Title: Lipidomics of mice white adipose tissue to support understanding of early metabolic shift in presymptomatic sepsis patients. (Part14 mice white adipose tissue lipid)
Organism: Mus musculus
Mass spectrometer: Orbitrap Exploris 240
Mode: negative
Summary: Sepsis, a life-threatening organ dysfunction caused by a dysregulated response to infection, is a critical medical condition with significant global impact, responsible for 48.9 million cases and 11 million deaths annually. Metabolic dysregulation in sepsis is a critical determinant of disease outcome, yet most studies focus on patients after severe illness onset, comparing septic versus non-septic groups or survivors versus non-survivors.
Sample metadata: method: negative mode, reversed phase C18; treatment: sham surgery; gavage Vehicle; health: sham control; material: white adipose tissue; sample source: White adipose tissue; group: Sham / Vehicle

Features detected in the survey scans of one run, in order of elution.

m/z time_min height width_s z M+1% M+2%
229.921 8.86 2.7e5 64 - - -
816.576 8.93 3.5e5 11 1 48 16
982.044 8.97 4.4e5 8 1 81 98
1257.997 8.99 1.2e6 11 1 85 73
1255.999 8.99 7.4e5 11 1 108 -
1266.029 8.99 4.6e5 11 1 103 -
929.132 8.99 4.5e5 9 1 79 99
992.072 8.99 3.1e5 8 1 80 76
776.322 9.00 4.2e5 8 1 45 -
1248.104 9.00 4.0e5 10 1 108 68
1247.968 9.00 3.4e5 13 1 88 92
893.155 9.01 7.6e5 7 1 81 74
803.105 9.01 3.6e5 9 1 79 66
995.078 9.02 5.7e5 11 - - -
1013.088 9.02 5.4e5 10 1 95 107
1131.134 9.03 4.4e5 9 1 101 92
774.325 9.03 3.8e5 8 - - -
1247.103 9.03 3.7e5 10 - - -
790.499 9.07 3.0e5 9 1 38 -
863.162 9.10 2.3e5 9 - - -
1037.073 9.11 2.9e5 9 - - -
203.087 9.11 2.8e5 13 - - -
1021.199 9.12 2.0e6 12 - - -
1027.160 9.12 1.6e6 12 1 66 -
1023.198 9.12 1.5e6 12 - - -
946.182 9.12 1.1e6 9 1 77 -
1004.134 9.12 3.8e5 10 1 87 -
907.207 9.13 1.6e6 8 1 81 71
1025.156 9.13 1.6e6 12 - - -
970.203 9.13 1.3e6 10 1 84 72
889.197 9.13 3.7e5 8 1 78 71
994.102 9.13 3.6e5 9 1 88 -
1019.101 9.13 3.1e5 7 1 70 64
727.107 9.14 2.6e6 10 1 69 58
977.171 9.14 2.5e6 9 1 84 73
943.184 9.14 1.5e6 10 1 88 104
775.597 9.14 4.2e5 10 1 46 15
933.205 9.14 2.9e5 9 1 86 84
1022.200 9.15 1.7e6 12 - - -
1026.160 9.15 1.6e6 12 - - -
1024.198 9.15 1.0e6 12 - - -
461.116 9.15 4.6e5 11 - - -
1073.167 9.16 4.1e5 13 - - -
667.141 9.16 2.6e5 12 - - -
878.591 9.17 2.4e5 9 1 60 -
1071.167 9.18 4.2e5 14 - - -
1196.031 9.18 3.3e5 16 1 98 -
954.122 9.19 1.0e6 10 1 88 44
953.122 9.19 1.0e6 10 - - -
1026.071 9.19 3.2e5 9 1 77 92
1114.137 9.19 2.3e5 10 1 83 57
1198.029 9.22 4.7e5 15 1 78 69
1072.168 9.22 3.7e5 14 - - -
748.528 9.23 5.0e5 15 1 47 16
778.560 9.26 1.2e6 12 1 45 12
1046.015 9.34 3.4e5 9 1 84 -
1049.013 9.34 3.1e5 8 - - -
219.845 9.35 6.4e5 68 - - -
207.837 9.35 5.0e5 65 - - -
205.840 9.35 5.0e5 65 - - -
221.842 9.45 4.4e5 71 - - -
1025.201 9.52 2.4e5 6 - - -
698.513 9.53 6.8e5 10 1 44 12
1011.121 9.53 4.0e5 16 - - -
960.079 9.55 1.8e6 14 - - -
975.104 9.55 1.4e6 15 - - -
879.213 9.56 2.4e5 17 1 82 -
994.103 9.56 2.4e5 14 - - -
1005.219 9.57 3.2e5 9 1 58 -
1031.116 9.57 2.4e5 7 1 92 -
986.141 9.57 2.4e5 14 1 49 -
962.077 9.58 2.6e6 15 1 73 67
961.080 9.58 1.4e6 15 - - -
976.101 9.58 8.1e5 14 - - -
889.251 9.58 6.8e5 8 1 66 55
806.582 9.58 3.5e5 10 - - -
507.121 9.58 3.1e5 11 - - -
995.102 9.58 3.0e5 14 - - -
945.182 9.59 2.4e6 11 - - -
990.166 9.59 1.9e6 9 1 79 67
1023.199 9.59 1.9e6 14 - - -
970.203 9.59 1.5e6 11 - - -
202.079 9.59 1.5e6 14 1 11 -
889.197 9.59 1.3e6 8 1 87 -
933.213 9.59 6.7e5 12 1 80 81
203.087 9.59 4.7e5 12 - - -
655.068 9.59 4.5e5 8 1 54 49
1020.095 9.59 3.5e5 13 - - -
1022.097 9.59 3.1e5 13 - - -
746.116 9.59 3.1e5 8 1 64 41
732.104 9.59 2.8e5 7 1 38 -
967.189 9.59 2.7e5 25 1 96 61
1044.172 9.59 2.4e5 7 1 93 48
804.575 9.60 2.5e6 12 - - -
947.181 9.60 1.3e6 11 1 48 28
863.163 9.60 9.6e5 8 1 81 71
745.116 9.60 3.7e5 8 - - -
956.122 9.60 3.0e5 8 1 52 -
850.112 9.60 2.7e5 8 1 71 -
849.110 9.61 3.0e5 8 - - -
875.145 9.62 1.4e6 8 1 72 68
891.192 9.62 9.8e5 9 1 62 -
731.104 9.62 8.9e5 8 - - -
461.116 9.62 8.2e5 10 1 38 25
985.135 9.62 6.0e5 12 - - -
1004.217 9.62 3.0e5 10 - - -
943.184 9.63 2.6e6 11 1 79 -
1021.200 9.63 2.4e6 14 1 89 -
977.170 9.63 2.0e6 14 1 79 70
1000.092 9.63 2.0e6 16 1 49 25
921.150 9.63 1.9e6 8 1 85 68
946.182 9.63 1.7e6 10 - - -
805.579 9.63 1.2e6 11 - - -
1024.199 9.63 1.1e6 13 - - -
953.121 9.63 5.4e5 10 1 86 85
936.209 9.63 3.9e5 10 1 57 -
977.104 9.63 3.1e5 14 1 30 -
872.563 9.63 2.4e5 12 1 61 -
985.220 9.63 2.4e5 8 1 50 -
971.204 9.64 1.3e6 12 1 91 50
1027.159 9.64 1.2e6 13 1 62 36
595.100 9.64 6.2e5 9 1 55 49
1036.071 9.65 3.3e5 13 1 55 -
801.126 9.66 8.4e5 9 1 78 -
981.226 9.66 7.5e5 8 1 86 87
1020.191 9.68 2.5e5 15 - - -
1081.144 9.69 6.1e5 10 1 81 56
1018.202 9.69 2.9e5 8 - - -
1072.110 9.70 1.1e6 9 1 63 51
1070.115 9.70 8.0e5 10 1 93 -
1017.202 9.70 2.6e5 10 - - -
1080.144 9.71 5.4e5 10 - - -
1019.195 9.71 3.6e5 14 - - -
1051.195 9.71 2.9e5 7 1 83 80
1095.219 9.71 2.8e5 9 1 104 -
1097.210 9.75 2.7e5 14 1 73 -
1247.968 9.77 2.6e5 10 - - -
1248.104 9.77 2.5e5 10 - - -
599.500 9.77 2.4e5 9 1 39 -
572.481 9.79 3.6e5 9 1 43 37
582.510 9.80 1.3e6 10 1 41 9
1013.089 9.81 7.8e5 9 1 89 89
743.138 9.81 6.7e5 13 - - -
1255.999 9.81 4.7e5 9 1 102 -
1090.124 9.81 3.2e5 12 - - -
1266.028 9.81 2.7e5 8 1 87 -
1247.103 9.81 2.4e5 10 - - -
1257.997 9.82 6.5e5 9 1 80 73
1030.093 9.82 6.1e5 15 1 95 -
1268.027 9.82 3.4e5 9 1 74 60
215.868 9.82 3.2e5 44 - - -
1249.102 9.82 2.4e5 9 - - -
744.139 9.84 4.5e5 14 - - -
1032.091 9.85 8.7e5 18 1 70 -
1042.122 9.85 8.0e5 16 1 63 41
790.539 9.86 1.1e6 10 1 51 14
593.122 9.86 6.8e5 10 1 46 27
980.148 9.86 4.3e5 10 - - -
1066.074 9.86 3.5e5 14 - - -
745.138 9.86 3.5e5 12 - - -
1050.149 9.86 2.7e5 14 1 87 87
854.591 9.87 1.6e6 10 1 52 18
978.154 9.87 7.4e5 10 - - -
830.591 9.87 7.0e5 13 - - -
297.047 9.87 4.0e5 30 - - -
1068.072 9.87 3.1e5 14 1 70 -
1035.985 9.89 7.6e5 10 1 77 -
1020.021 9.89 2.7e5 10 1 75 44
988.046 9.90 1.7e6 10 1 60 48
984.042 9.90 1.5e6 10 1 60 107
982.045 9.90 1.3e6 10 1 81 -
1056.043 9.90 1.2e6 11 1 87 101
1040.121 9.90 1.0e6 15 1 79 -
1037.121 9.90 9.3e5 11 1 85 84
992.076 9.90 7.8e5 9 1 92 86
979.152 9.90 6.8e5 10 - - -
831.595 9.90 3.9e5 11 - - -
1067.075 9.90 2.9e5 14 - - -
963.120 9.92 1.3e6 9 1 84 78
1037.983 9.92 1.1e6 12 1 71 77
977.152 9.92 1.0e6 10 - - -
978.018 9.92 5.4e5 10 1 70 -
976.020 9.92 3.7e5 9 1 72 -
1046.015 9.93 2.1e6 12 1 92 -
1028.160 9.96 7.7e5 14 1 57 29
1088.146 9.96 2.8e5 6 - - -
1071.167 9.98 1.6e6 9 1 99 97
1089.162 9.98 2.9e5 6 1 106 61
966.110 9.99 8.5e5 14 1 80 92
1139.154 9.99 3.5e5 9 1 83 89
1063.136 9.99 3.1e5 9 1 66 -
1162.054 9.99 3.1e5 9 1 67 44
1196.030 9.99 3.0e5 11 - - -
956.071 10.00 3.9e5 11 1 82 -
976.132 10.00 3.4e5 9 - - -
1199.030 10.00 3.3e5 11 - - -
1134.059 10.00 2.8e5 10 1 64 -
1152.024 10.00 2.4e5 9 1 73 70
1160.055 10.00 2.3e5 9 1 95 -
958.071 10.01 5.8e5 11 1 65 -
948.179 10.01 3.2e5 11 1 92 -
221.842 10.03 3.8e5 46 - - -
219.845 10.04 6.1e5 46 - - -
724.309 10.04 2.8e5 9 1 47 94
205.840 10.07 4.0e5 33 - - -
207.837 10.09 4.2e5 33 - - -
1101.196 10.12 3.8e5 10 1 40 17
1088.124 10.12 2.5e5 12 1 52 -
1082.121 10.13 2.3e6 8 1 96 91
1074.093 10.13 2.3e6 14 - - -
1072.095 10.13 2.1e6 15 1 91 -
1076.091 10.13 1.1e6 14 1 55 27
1008.120 10.13 2.6e5 5 - - -
352.853 10.13 2.4e5 3 - - -
1110.064 10.14 3.0e5 10 1 65 55
1019.182 10.16 1.3e6 12 1 96 -
1053.168 10.16 8.7e5 14 1 98 89
1021.182 10.17 1.8e6 12 1 65 52
1075.093 10.17 1.5e6 15 - - -
1097.198 10.17 1.2e6 11 1 94 86
1046.200 10.17 6.1e5 11 1 77 77
1126.035 10.17 5.1e5 8 - - -
1006.120 10.17 4.4e5 10 - - -
999.093 10.17 3.8e5 9 1 68 -
1142.061 10.18 2.3e5 10 - - -
983.205 10.19 1.4e6 20 1 86 86
1136.065 10.19 8.6e5 10 1 93 -
1128.035 10.19 7.6e5 9 1 79 78
1096.054 10.19 3.0e5 9 - - -
943.186 10.19 2.6e5 11 - - -
1127.038 10.20 4.4e5 8 - - -
1090.060 10.21 6.5e5 10 - - -
1030.187 10.21 6.4e5 5 - - -
1131.030 10.21 3.6e5 9 1 76 -
1102.087 10.22 1.6e6 10 1 66 48
1138.063 10.22 1.3e6 9 1 68 58
1092.058 10.22 1.1e6 10 1 81 68
1091.061 10.22 7.4e5 9 - - -
1108.072 10.22 2.9e5 14 - - -
803.105 10.23 2.5e6 10 1 69 62
595.101 10.23 1.1e6 9 1 54 44
960.549 10.23 5.4e5 12 - - -
945.183 10.23 2.9e5 10 1 61 -
1007.167 10.24 2.1e6 9 1 82 79
1001.172 10.24 7.7e5 9 1 98 -
1011.149 10.24 3.4e5 8 - - -
1100.089 10.25 1.4e6 10 1 97 -
1036.118 10.25 1.2e6 8 - - -
1038.117 10.25 1.1e6 10 1 66 -
1079.188 10.25 6.8e5 11 1 81 83
1127.166 10.25 5.6e5 8 1 87 81
1095.054 10.25 4.7e5 10 - - -
898.578 10.26 1.1e6 11 1 50 15
1003.170 10.26 1.0e6 9 1 68 -
1010.162 10.26 9.7e5 9 - - -
921.150 10.26 4.2e5 10 1 92 77
1066.084 10.28 2.9e5 9 1 106 101
1037.118 10.29 1.4e6 9 - - -
1040.119 10.29 6.7e5 15 - - -
1110.124 10.29 3.8e5 10 1 107 97
352.853 10.29 2.7e5 3 - - -
239.949 10.29 2.6e5 20 - - -
221.025 10.30 3.8e5 15 - - -
820.562 10.31 3.3e5 12 - - -
966.565 10.31 2.5e5 13 - - -
206.973 10.32 2.2e6 46 1 5 -
1196.030 10.32 4.8e5 9 - - -
1028.535 10.32 3.3e5 13 - - -
961.552 10.32 3.0e5 10 - - -
493.242 10.32 2.4e5 44 1 26 -
1208.059 10.33 7.2e5 9 1 76 58
1207.061 10.33 6.0e5 9 - - -
1089.160 10.33 5.7e5 7 1 101 -
716.523 10.33 5.4e5 14 1 47 -
1188.137 10.33 4.1e5 11 1 97 76
954.122 10.34 1.7e6 11 1 88 52
1198.029 10.34 8.1e5 10 1 75 65
256.955 10.34 4.1e5 48 - - -
953.121 10.35 1.7e6 12 - - -
210.950 10.35 4.4e5 48 - - -
1216.088 10.35 2.5e5 8 1 93 87
935.111 10.36 7.6e5 12 - - -
1206.061 10.36 5.8e5 10 - - -
1063.137 10.36 5.7e5 9 1 80 58
1187.134 10.36 4.2e5 10 - - -
679.496 10.36 4.0e5 9 - - -
1153.030 10.36 2.8e5 8 1 87 60
1161.058 10.36 2.7e5 7 1 105 95
1139.153 10.37 7.1e5 8 1 98 -
750.325 10.37 6.7e5 7 1 41 93
1088.154 10.37 6.3e5 5 - - -
1197.031 10.37 5.1e5 10 - - -
1061.138 10.37 5.0e5 8 1 95 -
1032.159 10.37 4.9e5 10 - - -
760.354 10.37 3.2e5 7 1 51 97
754.320 10.39 2.5e5 7 - - -
936.111 10.41 1.3e6 9 1 82 76
917.186 10.42 1.1e6 5 1 78 65
926.081 10.42 1.0e6 5 1 73 106
988.044 10.42 4.4e5 4 1 70 54
978.170 10.42 4.3e5 5 1 84 46
918.051 10.42 3.5e5 4 1 55 56
1006.123 10.43 9.6e5 6 1 76 77
996.085 10.43 8.7e5 7 1 88 87
922.080 10.43 3.7e5 5 1 84 102
986.046 10.43 3.3e5 5 1 82 -
903.153 10.44 4.6e5 5 1 63 55
977.165 10.44 4.2e5 5 - - -
932.108 10.44 3.1e5 6 1 78 83
945.183 10.45 3.9e5 8 - - -
339.199 10.45 2.7e5 16 - - -
972.204 10.46 2.9e5 6 - - -
1103.118 10.46 2.6e5 4 - - -
1125.172 10.47 2.2e6 23 - - -
1127.175 10.47 1.1e6 27 - - -
970.199 10.47 5.5e5 6 - - -
995.078 10.47 4.1e5 8 - - -
1113.137 10.47 3.1e5 17 - - -
943.184 10.48 4.4e5 9 1 78 -
946.186 10.48 3.8e5 8 1 61 -
1176.152 10.48 3.1e5 5 1 47 -
1174.149 10.48 2.6e5 3 - - -
1129.175 10.48 2.4e5 6 - - -
507.121 10.49 9.7e5 6 - - -
890.198 10.49 8.7e5 8 1 79 -
889.196 10.49 8.2e5 10 - - -
440.888 10.50 4.9e5 26 - - -
1013.089 10.50 3.1e5 7 - - -
789.144 10.51 8.8e5 10 - - -
822.155 10.51 7.1e5 8 - - -
1131.122 10.51 6.9e5 17 1 56 -
791.143 10.51 6.2e5 7 1 47 -
653.087 10.51 3.9e5 6 - - -
1074.159 10.51 3.4e5 12 - - -
461.116 10.53 2.5e6 8 1 38 24
1012.202 10.53 1.2e6 8 1 81 -
790.144 10.53 7.6e5 9 - - -
508.122 10.53 4.7e5 10 - - -
970.188 10.53 4.5e5 4 - - -
1139.234 10.53 3.8e5 19 - - -
749.134 10.53 3.7e5 11 - - -
727.107 10.54 2.7e6 9 1 59 48
1109.108 10.54 2.3e6 31 - - -
1100.214 10.54 1.1e6 23 - - -
1025.367 10.54 8.1e5 5 - - -
1071.149 10.54 5.8e5 16 - - -
1044.174 10.54 5.8e5 13 - - -
201.071 10.54 5.8e5 10 - - -
1164.123 10.54 5.6e5 10 - - -
892.195 10.54 3.9e5 10 - - -
509.119 10.54 3.9e5 11 - - -
1082.172 10.54 3.4e5 16 - - -
502.858 10.54 3.0e5 6 - - -
1025.395 10.55 1.4e6 10 - - -
1093.239 10.55 1.4e6 16 - - -
1021.219 10.55 1.4e6 16 - - -
821.154 10.55 1.3e6 9 - - -
1142.084 10.55 1.1e6 15 1 94 -
1079.171 10.55 6.6e5 13 - - -
671.099 10.55 6.3e5 11 - - -
805.195 10.55 5.6e5 12 - - -
1056.246 10.55 4.7e5 10 - - -
1070.144 10.55 4.5e5 16 - - -
913.203 10.55 4.0e5 6 - - -
1073.154 10.55 3.9e5 14 - - -
227.493 10.55 3.9e5 10 - - -
1048.238 10.55 3.5e5 6 - - -
256.310 10.55 3.2e5 7 - - -
203.087 10.56 1.7e6 12 - - -
1140.087 10.56 6.8e5 13 1 104 -
315.058 10.56 3.9e5 5 - - -
731.104 10.56 3.3e5 10 - - -
256.810 10.56 2.9e5 10 - - -
298.047 10.57 1.3e6 12 - - -
256.568 10.57 4.3e5 11 - - -
317.072 10.57 4.2e5 10 - - -
1128.113 10.57 3.5e5 7 - - -
1111.106 10.58 7.0e5 31 - - -
768.545 10.58 6.9e5 11 - - -
729.177 10.58 6.6e5 17 1 66 -
256.817 10.58 4.4e5 10 - - -
1059.232 10.58 3.9e5 11 1 67 -
1168.119 10.58 3.6e5 5 - - -
570.846 10.58 2.8e5 16 - - -
952.143 10.59 9.3e5 8 - - -
1144.083 10.59 9.0e5 17 1 83 71
1080.173 10.59 7.9e5 11 1 101 -
1069.144 10.59 6.4e5 10 - - -
1034.246 10.59 6.1e5 10 - - -
1175.164 10.59 4.7e5 16 - - -
1165.122 10.59 4.5e5 25 1 113 -
256.318 10.59 4.4e5 10 - - -
1129.114 10.59 3.9e5 23 - - -
1045.173 10.59 3.9e5 14 1 87 -
951.233 10.59 3.9e5 16 - - -
372.901 10.59 3.8e5 27 - - -
1103.120 10.59 3.1e5 8 - - -
672.100 10.59 3.1e5 12 - - -
673.098 10.59 3.0e5 8 - - -
257.067 10.59 2.5e5 9 - - -
